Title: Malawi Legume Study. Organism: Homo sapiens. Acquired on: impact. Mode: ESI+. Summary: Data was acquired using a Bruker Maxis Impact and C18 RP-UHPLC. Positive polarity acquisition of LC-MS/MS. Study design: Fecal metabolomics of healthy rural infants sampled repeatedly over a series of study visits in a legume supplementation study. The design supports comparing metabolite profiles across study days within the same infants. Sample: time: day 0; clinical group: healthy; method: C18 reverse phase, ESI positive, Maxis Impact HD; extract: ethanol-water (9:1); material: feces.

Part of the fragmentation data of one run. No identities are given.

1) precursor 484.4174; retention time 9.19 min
```
  484.4186 / 100
  90.9794 / 9
  466.4198 / 8
  467.4054 / 7
  148.9350 / 5
  138.0978 / 5
  448.3839 / 5
  81.0317 / 5
  466.3842 / 5
  80.9485 / 4
  449.3833 / 4
  129.0753 / 4
  159.1158 / 4
  117.0734 / 4
  149.0992 / 4
  363.3764 / 4
  419.9814 / 4
  312.2033 / 4
```

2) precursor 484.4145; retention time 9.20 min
```
  484.4154 / 100
  467.4079 / 11
  184.8905 / 9
  314.8455 / 8
  465.2787 / 8
  111.0772 / 7
  352.8044 / 7
  449.3792 / 7
  466.4142 / 6
  96.0529 / 6
  323.2525 / 6
  415.0190 / 6
  435.9908 / 6
  243.2042 / 6
  437.4008 / 6
  422.3779 / 5
  481.3961 / 5
  482.3302 / 5
```

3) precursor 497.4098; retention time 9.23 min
```
  497.4088 / 100
  158.9660 / 8
  495.3851 / 5
  90.9773 / 5
  226.9533 / 4
  284.8200 / 3
  210.9124 / 2
  453.3338 / 2
  494.4118 / 2
  208.9178 / 2
  371.1952 / 2
  144.8183 / 2
  184.8913 / 2
  154.0598 / 2
  347.2520 / 2
  123.1199 / 2
  373.9995 / 2
  252.2690 / 2
```

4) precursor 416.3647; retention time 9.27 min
```
  416.3648 / 100
  151.0764 / 78
  191.1068 / 18
  177.0912 / 9
  152.0811 / 8
  149.1000 / 6
  163.0761 / 6
  161.0610 / 6
  377.0136 / 5
  145.1018 / 5
  153.0807 / 5
  206.1360 / 5
  80.9460 / 5
  192.1102 / 5
  83.0872 / 5
  339.2758 / 4
  414.2920 / 4
  193.0609 / 4
```

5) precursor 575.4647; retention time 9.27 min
```
  575.4644 / 100
  319.2191 / 8
  573.4456 / 8
  236.9829 / 4
  572.4575 / 4
  187.1517 / 4
  390.0310 / 4
  300.9834 / 4
  157.0279 / 3
  524.5007 / 3
  107.9686 / 3
  184.8921 / 3
  310.2655 / 3
  491.8018 / 3
  80.9473 / 3
  324.2884 / 3
  168.0772 / 3
  226.9515 / 3
```

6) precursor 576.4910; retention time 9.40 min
```
  576.4891 / 100
  573.4669 / 5
  574.4477 / 5
  341.1767 / 4
  574.4905 / 4
  338.1862 / 3
  573.3286 / 3
  574.3029 / 3
  174.0682 / 3
  323.1450 / 3
  573.8903 / 3
  206.2048 / 3
  290.1665 / 3
  336.9133 / 3
  574.5776 / 3
  275.1671 / 3
  347.3148 / 3
  573.3826 / 3
```

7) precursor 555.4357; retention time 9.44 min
```
  555.4366 / 100
  330.2651 / 25
  536.5102 / 22
  552.6390 / 15
  553.3416 / 15
  312.2573 / 14
  312.2326 / 8
  264.2717 / 7
  553.6367 / 7
  237.2112 / 7
  265.2716 / 6
  536.4670 / 5
  553.4016 / 5
  314.2797 / 4
  437.2191 / 4
  280.2688 / 4
  553.2983 / 4
  77.0423 / 4
```

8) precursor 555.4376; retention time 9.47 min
```
  555.4351 / 100
  312.2520 / 18
  76.0406 / 9
  552.6414 / 9
  237.2233 / 6
  553.8303 / 5
  553.3475 / 5
  553.2946 / 5
  219.2174 / 5
  551.6356 / 5
  127.9122 / 4
  149.1345 / 4
  181.0605 / 4
  313.2642 / 4
  330.2571 / 4
  162.9367 / 3
  350.2951 / 3
  470.3503 / 3
```

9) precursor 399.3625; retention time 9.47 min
```
  399.3597 / 100
  109.0683 / 17
  397.3878 / 15
  367.9885 / 13
  397.2549 / 13
  397.1864 / 12
  397.2157 / 12
  341.2036 / 12
  243.2098 / 11
  236.1743 / 10
  351.1386 / 10
  87.9789 / 9
  387.0301 / 8
  149.9883 / 8
  360.1431 / 8
  79.0520 / 7
  121.0971 / 7
  238.1145 / 7
```

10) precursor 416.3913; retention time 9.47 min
```
  416.3878 / 100
  357.2505 / 9
  379.3144 / 9
  372.2861 / 8
  346.2442 / 7
  255.1042 / 7
  189.1637 / 7
  414.2968 / 6
  121.1047 / 6
  179.1800 / 6
  147.1013 / 5
  161.1271 / 5
  249.2623 / 5
  273.2675 / 5
  187.1187 / 5
  347.9751 / 5
  201.1617 / 4
```

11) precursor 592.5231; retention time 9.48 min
```
  592.5237 / 100
  590.5089 / 47
  589.5148 / 28
  311.2956 / 11
  555.4374 / 8
  532.4675 / 7
  589.4070 / 6
  590.4022 / 6
  537.7372 / 5
  589.5786 / 5
  172.1797 / 5
  135.0903 / 5
  97.0998 / 5
  532.1454 / 5
  265.2499 / 4
  237.1123 / 4
  266.2935 / 4
  439.3963 / 4
```

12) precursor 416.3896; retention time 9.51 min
```
  416.3905 / 100
  80.9460 / 12
  121.1024 / 10
  189.1662 / 8
  158.0515 / 7
  172.0779 / 6
  414.2865 / 6
  254.2945 / 5
  193.0835 / 5
  123.1040 / 5
  271.1187 / 5
  346.2439 / 4
  187.1450 / 4
  149.1258 / 4
  229.1776 / 4
  260.2449 / 4
  372.3634 / 4
  370.0409 / 4
```

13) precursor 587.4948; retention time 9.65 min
```
  587.5018 / 100
  524.5082 / 26
  584.4718 / 13
  216.9198 / 11
  584.5156 / 10
  585.4431 / 7
  80.9489 / 7
  584.4064 / 6
  566.5720 / 5
  585.2975 / 5
  493.8820 / 5
  158.9652 / 5
  163.0690 / 5
  270.2722 / 4
  352.7213 / 4
  356.0338 / 4
  422.9865 / 4
  215.1278 / 4
```

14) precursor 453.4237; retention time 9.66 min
```
  453.4243 / 100
  451.2628 / 9
  120.0849 / 8
  218.9206 / 8
  446.5356 / 8
  451.3987 / 7
  325.2396 / 7
  391.2593 / 7
  413.3779 / 7
  267.1262 / 6
  133.9809 / 6
  386.9908 / 6
  410.9541 / 6
  276.1638 / 5
  326.2692 / 5
  137.0629 / 5
  187.0366 / 5
  323.0576 / 4
```

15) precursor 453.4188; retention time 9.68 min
```
  453.4215 / 100
  451.4018 / 7
  256.9719 / 6
  385.2628 / 6
  406.9851 / 6
  389.0164 / 5
  283.0763 / 5
  299.2500 / 5
  386.9827 / 5
  230.1921 / 4
  366.2846 / 4
  149.0178 / 4
  216.9178 / 4
  187.0340 / 4
  365.1468 / 4
  451.3143 / 4
  90.9750 / 3
  158.9650 / 3
```

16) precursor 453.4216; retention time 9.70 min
```
  453.4218 / 100
  189.0432 / 8
  164.1355 / 7
  450.4014 / 7
  436.4231 / 7
  362.0478 / 6
  211.1005 / 6
  411.3162 / 6
  209.0724 / 5
  325.2628 / 5
  101.0699 / 5
  171.1164 / 5
  175.1496 / 5
  82.9440 / 5
  327.2842 / 5
  393.9186 / 5
  175.1237 / 4
  252.8933 / 4
```

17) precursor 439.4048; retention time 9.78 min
```
  439.4033 / 100
  437.2399 / 7
  225.1101 / 5
  203.0597 / 4
  214.2556 / 4
  97.1016 / 3
  416.7767 / 3
  416.9951 / 3
  125.0114 / 3
  316.3051 / 3
  312.2502 / 3
  379.0952 / 3
  238.7436 / 2
  275.1982 / 2
  307.7477 / 2
  368.9727 / 2
  398.9934 / 2
  437.1952 / 2
```

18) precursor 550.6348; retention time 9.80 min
```
  550.6301 / 100
  298.3476 / 12
  534.5230 / 3
  299.3557 / 2
  160.1233 / 2
  143.0878 / 2
  273.1606 / 2
  548.2449 / 2
  121.1012 / 2
  124.1200 / 2
  251.1805 / 2
  216.9181 / 2
  547.8452 / 2
  422.1166 / 1
  212.0121 / 1
  354.8979 / 1
  243.1985 / 1
  226.9546 / 1
```

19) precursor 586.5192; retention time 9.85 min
```
  584.5605 / 100
  586.5198 / 95
  298.3117 / 46
  566.5496 / 45
  567.5521 / 27
  548.5298 / 16
  299.3168 / 16
  584.4572 / 10
  282.3182 / 8
  268.2682 / 7
  216.9174 / 7
  125.0992 / 6
  550.5799 / 6
  280.3327 / 6
  567.4865 / 6
  226.8717 / 6
  340.3230 / 6
  583.8646 / 6
```

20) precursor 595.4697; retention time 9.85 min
```
  595.4666 / 100
  226.9547 / 22
  158.9658 / 12
  593.4083 / 11
  362.9412 / 10
  551.0085 / 9
  316.3061 / 9
  483.9160 / 9
  540.2934 / 9
  168.1770 / 8
  593.4482 / 8
  293.0097 / 7
  593.3732 / 7
  592.4547 / 7
  118.9708 / 6
  121.1048 / 6
  216.9225 / 6
  405.9665 / 6
```

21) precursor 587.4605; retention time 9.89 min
```
  587.4653 / 100
  566.5468 / 25
  585.5598 / 22
  584.5558 / 17
  585.4976 / 17
  572.5325 / 15
  268.2972 / 10
  281.3016 / 10
  567.5604 / 9
  420.8373 / 8
  262.1778 / 7
  268.2682 / 6
  570.7597 / 6
  315.0300 / 6
  410.2078 / 6
  426.2144 / 6
  497.4247 / 6
  272.1821 / 6
```

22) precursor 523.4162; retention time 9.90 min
```
  523.4109 / 100
  80.9479 / 7
  508.3621 / 7
  468.9739 / 6
  227.9699 / 6
  459.4305 / 6
  369.0714 / 5
  299.3480 / 5
  320.8736 / 5
  81.0692 / 5
  90.9780 / 5
  218.9239 / 4
  218.0460 / 4
  268.3031 / 4
  517.6552 / 4
  521.2745 / 4
  267.0866 / 4
  322.9570 / 4
```

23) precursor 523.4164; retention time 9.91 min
```
  523.4160 / 100
  226.9498 / 11
  270.3201 / 7
  190.9089 / 6
  384.2646 / 5
  506.5662 / 5
  296.1451 / 5
  264.2703 / 4
  293.9283 / 4
  128.0931 / 4
  90.9662 / 4
  521.5071 / 4
  507.3051 / 4
  324.1784 / 4
  265.1008 / 4
  516.2211 / 4
  279.1499 / 3
  94.0659 / 3
```

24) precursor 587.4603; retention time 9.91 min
```
  587.4666 / 100
  566.5547 / 21
  584.5469 / 12
  313.1493 / 12
  216.9256 / 11
  352.8915 / 11
  546.9720 / 11
  149.1336 / 10
  388.0939 / 10
  545.3417 / 10
  147.0450 / 9
  289.1747 / 9
  282.2609 / 9
  452.9415 / 9
  549.3989 / 9
  494.0225 / 8
  80.9496 / 8
  177.0142 / 8
```

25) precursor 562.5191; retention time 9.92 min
```
  562.5150 / 100
  559.5135 / 68
  262.2523 / 55
  560.5259 / 41
  226.9520 / 30
  546.5314 / 27
  559.4147 / 22
  158.9648 / 22
  547.5254 / 19
  559.3795 / 11
  94.0613 / 11
  309.3318 / 10
  324.0126 / 10
  325.1079 / 9
  255.0577 / 9
  280.2746 / 9
  560.3892 / 9
  115.9685 / 8
```

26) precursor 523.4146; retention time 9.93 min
```
  523.4176 / 100
  284.8149 / 8
  520.2881 / 7
  89.0413 / 7
  133.0000 / 7
  294.2826 / 7
  270.3130 / 7
  355.0708 / 7
  520.4443 / 5
  147.1197 / 5
  385.9602 / 5
  521.0859 / 5
  521.3307 / 5
  266.2928 / 5
  316.9615 / 5
  320.8351 / 5
  359.1992 / 4
  389.0729 / 4
```

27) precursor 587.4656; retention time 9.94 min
```
  587.4675 / 100
  216.9248 / 4
  533.4578 / 3
  585.5859 / 3
  584.5510 / 3
  585.4766 / 3
  158.1194 / 3
  345.7038 / 3
  449.9785 / 3
  170.0273 / 2
  189.1547 / 2
  319.2532 / 2
  451.1830 / 2
  473.4386 / 2
  121.1048 / 2
  299.3158 / 2
  584.5013 / 2
  182.9644 / 2
```

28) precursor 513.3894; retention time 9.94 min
```
  513.3904 / 100
  147.0393 / 37
  263.9599 / 9
  265.2421 / 9
  327.1787 / 7
  283.2714 / 7
  227.2641 / 7
  471.8021 / 7
  511.3651 / 7
  125.9779 / 6
  107.9710 / 6
  226.9532 / 5
  109.1000 / 5
  90.9738 / 5
  386.9937 / 5
  284.2491 / 4
  329.9677 / 4
  421.8326 / 4
```

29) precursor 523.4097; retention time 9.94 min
```
  523.4174 / 100
  226.9553 / 35
  112.0621 / 20
  209.0379 / 17
  235.9627 / 15
  270.3098 / 15
  484.0273 / 14
  110.0938 / 14
  282.2829 / 14
  90.9748 / 13
  454.9647 / 13
  520.4595 / 13
  271.1032 / 12
  290.9658 / 12
  393.0164 / 12
  271.2657 / 11
  285.8192 / 11
  521.4900 / 11
```

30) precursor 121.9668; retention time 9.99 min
```
  121.9657 / 100
  105.0668 / 9
```

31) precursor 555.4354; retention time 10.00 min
```
  555.4359 / 100
  552.6300 / 49
  264.2698 / 27
  553.3541 / 19
  327.2258 / 18
  534.5117 / 14
  553.8516 / 13
  553.6453 / 11
  328.2303 / 10
  282.2770 / 10
  551.6300 / 9
  298.1723 / 8
  283.0492 / 8
  269.0051 / 7
  362.9235 / 7
  511.0194 / 6
  95.0812 / 6
  294.2823 / 6
```

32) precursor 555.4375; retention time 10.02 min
```
  555.4332 / 100
  552.6351 / 37
  553.3497 / 29
  273.1841 / 19
  553.8552 / 17
  551.6404 / 16
  237.9685 / 13
  292.3061 / 12
  301.2090 / 12
  553.7956 / 12
  111.1178 / 11
  216.9320 / 11
  298.3515 / 11
  552.5726 / 10
  553.4604 / 10
  553.6069 / 9
  218.9208 / 8
  293.1526 / 8
```

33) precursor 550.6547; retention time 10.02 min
```
  298.3501 / 100
  237.1745 / 25
  534.5260 / 25
  462.9213 / 21
  423.8220 / 18
  510.9873 / 18
  548.5092 / 18
  179.1036 / 17
  533.0491 / 15
  547.5272 / 15
  281.0710 / 15
  282.1232 / 15
  334.1655 / 15
  175.1487 / 14
  336.2479 / 14
  296.3316 / 14
  488.3347 / 14
  264.2569 / 13
```

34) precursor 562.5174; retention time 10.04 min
```
  562.5150 / 100
  559.5201 / 19
  560.5306 / 12
  559.4676 / 8
  548.5458 / 8
  226.9516 / 5
  559.3810 / 4
  158.9660 / 3
  547.5334 / 3
  401.3244 / 3
  359.7955 / 2
  515.3041 / 2
  560.3458 / 2
  239.1115 / 2
  552.1930 / 2
  559.2998 / 2
  137.1331 / 2
  226.8755 / 2
```

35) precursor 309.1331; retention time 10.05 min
```
  309.1294 / 100
  307.1908 / 10
  240.0854 / 9
  243.0264 / 8
  269.0012 / 8
  243.9460 / 8
  307.1096 / 8
  87.9803 / 7
  267.1253 / 7
  90.9745 / 6
  183.0318 / 5
  307.2222 / 5
```

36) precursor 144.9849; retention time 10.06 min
```
  121.9662 / 100
  144.9825 / 34
  131.9618 / 10
  123.9660 / 9
```

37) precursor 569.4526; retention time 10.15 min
```
  569.4523 / 100
  548.5373 / 41
  287.1998 / 40
  226.9525 / 32
  566.5558 / 30
  567.5523 / 24
  158.9620 / 23
  284.2946 / 19
  362.9318 / 17
  430.9103 / 14
  327.2270 / 11
  90.9749 / 10
  550.9238 / 10
  266.2823 / 10
  312.3408 / 10
  388.7580 / 10
  336.9272 / 10
  566.6373 / 9
```

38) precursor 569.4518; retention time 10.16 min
```
  569.4540 / 100
  287.1950 / 46
  362.9264 / 38
  327.2289 / 32
  566.5447 / 22
  548.5319 / 22
  226.9521 / 19
  404.9863 / 14
  549.5460 / 14
  266.2942 / 14
  383.3435 / 13
  567.5626 / 13
  288.1987 / 12
  567.6024 / 12
  203.1870 / 10
  550.5544 / 10
  115.9586 / 10
  233.0005 / 10
```

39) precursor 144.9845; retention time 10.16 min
```
  121.9665 / 100
  144.9827 / 22
  131.9617 / 11
```

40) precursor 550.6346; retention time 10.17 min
```
  550.6288 / 100
  298.3457 / 6
  536.5408 / 5
  298.3121 / 3
  256.2660 / 3
  548.4839 / 3
  547.3801 / 2
  534.5468 / 2
  547.4669 / 2
  534.5192 / 2
  266.2862 / 2
  284.2956 / 2
  216.1439 / 1
  535.5258 / 1
  254.2955 / 1
  243.8911 / 1
  280.2921 / 1
  216.1804 / 1
```

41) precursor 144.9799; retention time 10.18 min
```
  121.9663 / 100
  144.9823 / 25
  131.9607 / 14
  123.9642 / 3
```

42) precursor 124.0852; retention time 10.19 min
```
  124.0876 / 100
  83.0538 / 2
```

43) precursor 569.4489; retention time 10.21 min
```
  569.4522 / 100
  287.1950 / 20
  327.2284 / 15
  226.9562 / 14
  566.5574 / 11
  328.2297 / 11
  566.6174 / 7
  567.2666 / 6
  158.9657 / 6
  368.9993 / 6
  567.4136 / 6
  482.0206 / 6
  282.2490 / 5
  527.3935 / 5
  184.8897 / 5
  275.2745 / 5
  430.9084 / 5
  499.4052 / 5
```

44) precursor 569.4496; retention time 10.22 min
```
  569.4518 / 100
  327.2267 / 49
  226.9499 / 26
  287.1961 / 19
  567.2850 / 14
  294.9379 / 13
  360.0247 / 10
  362.9246 / 10
  163.0035 / 10
  371.2644 / 9
  430.9143 / 9
  567.3854 / 9
  281.3074 / 8
  410.1495 / 8
  295.8943 / 8
  355.1493 / 7
  362.8395 / 7
  284.2631 / 6
```

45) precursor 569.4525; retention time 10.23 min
```
  569.4506 / 100
  287.1977 / 25
  327.2265 / 24
  226.9490 / 10
  328.2288 / 10
  294.9456 / 5
  227.9518 / 5
  266.2895 / 5
  158.9715 / 5
  430.9189 / 5
  548.5408 / 5
  282.2800 / 4
  566.5522 / 4
  561.1736 / 3
  288.1970 / 3
  165.0963 / 3
  168.0777 / 3
  549.5256 / 3
```

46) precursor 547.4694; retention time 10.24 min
```
  298.3485 / 100
  547.4724 / 58
  545.4904 / 28
  544.5632 / 28
  545.4011 / 25
  545.3666 / 21
  504.9700 / 17
  462.4165 / 16
  521.7557 / 16
  505.2724 / 16
  158.9667 / 15
  284.9562 / 15
  402.1209 / 15
  422.2456 / 15
  481.2631 / 15
  284.9020 / 14
  384.9860 / 14
  473.2914 / 14
```

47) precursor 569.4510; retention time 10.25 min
```
  569.4551 / 100
  226.9518 / 27
  287.1992 / 27
  362.9315 / 17
  327.2313 / 16
  294.9347 / 13
  273.0186 / 8
  566.5570 / 8
  567.5147 / 8
  328.2379 / 7
  171.0148 / 7
  363.9278 / 7
  146.1045 / 6
  158.9678 / 6
  288.2025 / 6
  567.3099 / 6
  548.5422 / 5
  88.0777 / 5
```

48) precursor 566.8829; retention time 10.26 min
```
  226.9503 / 100
  287.1976 / 68
  294.9386 / 49
  327.2210 / 49
  564.4672 / 32
  327.2424 / 31
  428.9870 / 31
  362.9278 / 29
  565.3484 / 26
  294.9804 / 25
  328.2319 / 25
  433.0099 / 24
  303.1299 / 24
  491.9198 / 24
  285.0838 / 22
  544.3716 / 21
  239.0001 / 19
  310.3181 / 19
```

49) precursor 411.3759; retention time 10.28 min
```
  411.3724 / 100
  187.1253 / 20
  199.1225 / 7
  185.1065 / 7
  343.2274 / 6
  186.1139 / 6
  188.1280 / 5
  200.1327 / 4
  205.0480 / 4
  261.2508 / 4
  161.1083 / 4
  218.8908 / 4
  120.9894 / 4
  200.1734 / 4
  202.9878 / 4
  343.0494 / 4
  273.1079 / 4
  201.1503 / 4
```

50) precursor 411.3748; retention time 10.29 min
```
  411.3748 / 100
  187.1228 / 15
  409.2214 / 6
  185.8776 / 4
  188.1248 / 4
  200.1343 / 4
  343.2264 / 4
  90.9783 / 4
  396.3510 / 4
  201.1371 / 4
  345.2330 / 4
  199.1211 / 3
  182.0484 / 3
  213.1362 / 3
  163.1269 / 3
  197.1163 / 3
  186.1178 / 3
  124.1068 / 2
```

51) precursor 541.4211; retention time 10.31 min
```
  541.4197 / 100
  287.1969 / 29
  381.1711 / 8
  538.4473 / 8
  288.1986 / 8
  304.9828 / 7
  336.9181 / 7
  299.2010 / 7
  538.4123 / 7
  154.0903 / 6
  538.3709 / 6
  200.9440 / 6
  258.0055 / 5
  270.9779 / 5
  321.2447 / 5
  226.9610 / 5
  300.3097 / 5
  492.3661 / 5
```

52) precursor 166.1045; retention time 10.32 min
```
  124.0875 / 100
  125.0791 / 38
  124.0546 / 9
  127.0474 / 8
  83.0595 / 8
  148.0618 / 8
  148.0875 / 6
```

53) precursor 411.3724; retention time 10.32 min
```
  411.3754 / 100
  187.1219 / 12
  200.1306 / 6
  201.1353 / 5
  199.1255 / 4
  186.1140 / 4
  409.2199 / 3
  174.1185 / 3
  171.0913 / 2
  90.9760 / 2
  213.1371 / 2
  272.9995 / 2
  343.2264 / 2
  396.3402 / 2
  345.2325 / 2
  140.0350 / 1
  330.9806 / 1
  187.0943 / 1
```

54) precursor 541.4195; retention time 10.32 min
```
  541.4210 / 100
  287.1973 / 27
  299.1940 / 8
  200.9551 / 7
  499.2766 / 6
  288.1960 / 5
  191.0186 / 4
  473.0084 / 4
  196.1741 / 4
  148.0103 / 4
  538.5195 / 4
  283.2810 / 4
  538.7826 / 4
  336.9870 / 3
  87.9740 / 3
  226.9487 / 3
  537.8148 / 3
  256.2315 / 3
```

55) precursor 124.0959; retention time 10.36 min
```
  83.0600 / 100
  107.0591 / 37
```

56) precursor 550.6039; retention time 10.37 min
```
  298.3464 / 100
  536.5380 / 26
  299.3532 / 19
  472.3730 / 19
  284.2075 / 14
  316.9811 / 14
  384.7426 / 14
  288.3120 / 13
  547.3241 / 12
  298.3119 / 12
  375.1237 / 12
  414.9819 / 12
  548.3559 / 12
  295.2002 / 11
  344.1815 / 11
  449.1524 / 11
  252.2738 / 11
  134.9973 / 11
```

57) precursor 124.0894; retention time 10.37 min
```
  124.0873 / 100
  83.0612 / 3
  79.0529 / 1
  84.0558 / 1
```

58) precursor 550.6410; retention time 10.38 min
```
  298.3487 / 100
  135.0046 / 26
  287.2012 / 23
  275.1825 / 21
  241.2036 / 19
  460.3651 / 18
  548.4357 / 17
  136.0809 / 16
  270.2774 / 16
  547.3677 / 15
  464.0030 / 14
  544.5130 / 14
  361.6775 / 13
  483.2419 / 13
  203.1737 / 12
  387.0547 / 12
  123.0754 / 12
  249.1695 / 12
```

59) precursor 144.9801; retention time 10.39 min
```
  121.9657 / 100
  144.9817 / 19
  131.9627 / 13
  123.9624 / 8
  117.9788 / 3
  122.9708 / 3
```

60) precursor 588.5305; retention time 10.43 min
```
  588.5299 / 100
  352.8963 / 3
  559.0351 / 3
  586.4193 / 3
  90.9690 / 2
  585.4730 / 2
  329.2473 / 2
  585.5067 / 2
  422.8816 / 2
  547.0276 / 2
  457.0782 / 2
  586.5021 / 2
  119.0153 / 2
  561.7960 / 2
  258.9680 / 2
  406.2370 / 2
  523.2933 / 2
  582.5486 / 2
```

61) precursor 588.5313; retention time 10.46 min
```
  588.5282 / 100
  586.2720 / 1
  586.4623 / 1
  586.5111 / 1
  151.1527 / 1
  216.9267 / 1
  251.0090 / 1
  303.0845 / 1
  394.0374 / 1
  164.2133 / 1
  359.7730 / 1
  571.5430 / 1
  420.3317 / 1
  451.2161 / 1
  199.0609 / 1
  277.1735 / 1
  310.3096 / 1
  361.3127 / 1
```

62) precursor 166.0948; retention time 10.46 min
```
  124.0869 / 100
  125.0765 / 26
  125.1111 / 16
  83.0628 / 12
  121.9525 / 12
  120.0823 / 9
  106.9021 / 7
```

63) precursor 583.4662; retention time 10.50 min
```
  583.4647 / 100
  301.2132 / 42
  327.2267 / 40
  581.4843 / 12
  409.2673 / 8
  283.2689 / 7
  581.2881 / 7
  226.9555 / 7
  515.0055 / 7
  282.2900 / 6
  194.9268 / 6
  539.1594 / 6
  563.5972 / 6
  90.9665 / 6
  147.0403 / 6
  243.9454 / 6
  541.0090 / 6
  449.1695 / 5
```
